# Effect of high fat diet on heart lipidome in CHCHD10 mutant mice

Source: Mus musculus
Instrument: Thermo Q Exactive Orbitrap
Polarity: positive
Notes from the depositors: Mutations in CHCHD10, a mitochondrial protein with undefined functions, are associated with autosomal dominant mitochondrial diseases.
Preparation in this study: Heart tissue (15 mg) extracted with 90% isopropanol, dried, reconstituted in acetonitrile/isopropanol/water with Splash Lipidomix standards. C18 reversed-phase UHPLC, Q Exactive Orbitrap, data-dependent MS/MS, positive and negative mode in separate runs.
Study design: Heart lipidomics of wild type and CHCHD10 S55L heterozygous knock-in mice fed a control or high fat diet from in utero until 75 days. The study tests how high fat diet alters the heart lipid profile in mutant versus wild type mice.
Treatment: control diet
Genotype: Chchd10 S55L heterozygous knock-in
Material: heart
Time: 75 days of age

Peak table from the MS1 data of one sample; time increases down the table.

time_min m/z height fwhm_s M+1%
20.23 783.6333 1.2e6 8 68
20.23 388.3414 8.5e5 189 -
20.23 700.5647 7.6e5 13 40
20.23 579.4375 5.5e5 8 -
20.23 551.5502 4.0e5 9 -
20.23 860.6835 3.9e5 13 -
20.25 639.4949 4.7e6 9 47
20.25 794.6403 3.2e6 12 -
20.25 563.4643 2.1e6 8 31
20.25 655.4690 1.9e6 8 46
20.25 617.5135 1.9e6 9 49
20.25 840.5811 1.4e6 9 55
20.25 1108.7708 7.5e5 8 52
20.25 835.6648 5.2e5 14 63
20.25 1131.7545 3.8e5 5 -
20.25 861.6860 3.5e5 6 -
20.25 611.1847 2.8e5 26 44
20.25 775.5448 2.5e5 19 -
20.27 805.6775 4.4e6 9 47
20.27 681.4840 2.8e6 11 47
20.27 558.5086 2.1e6 9 -
20.27 285.2417 1.7e6 9 21
20.27 750.5582 1.5e6 54 -
20.27 523.4714 1.4e6 9 41
20.27 888.6435 8.5e5 7 -
20.27 768.5855 8.4e5 12 -
20.27 1007.8138 4.4e5 7 -
20.27 1006.8110 3.6e5 12 -
20.27 577.5742 3.2e5 5 -
20.27 844.6068 3.1e5 14 -
20.27 754.6151 2.5e5 13 -
20.29 643.5285 2.8e6 8 46
20.29 738.6226 2.4e6 9 53
20.29 808.6659 1.1e6 9 52
20.29 567.4972 1.0e6 9 -
20.29 625.5187 6.6e5 11 44
20.29 576.5706 5.0e5 7 -
20.29 895.5746 4.5e5 9 -
20.29 879.6645 4.2e5 17 -
20.29 909.5898 3.9e5 7 -
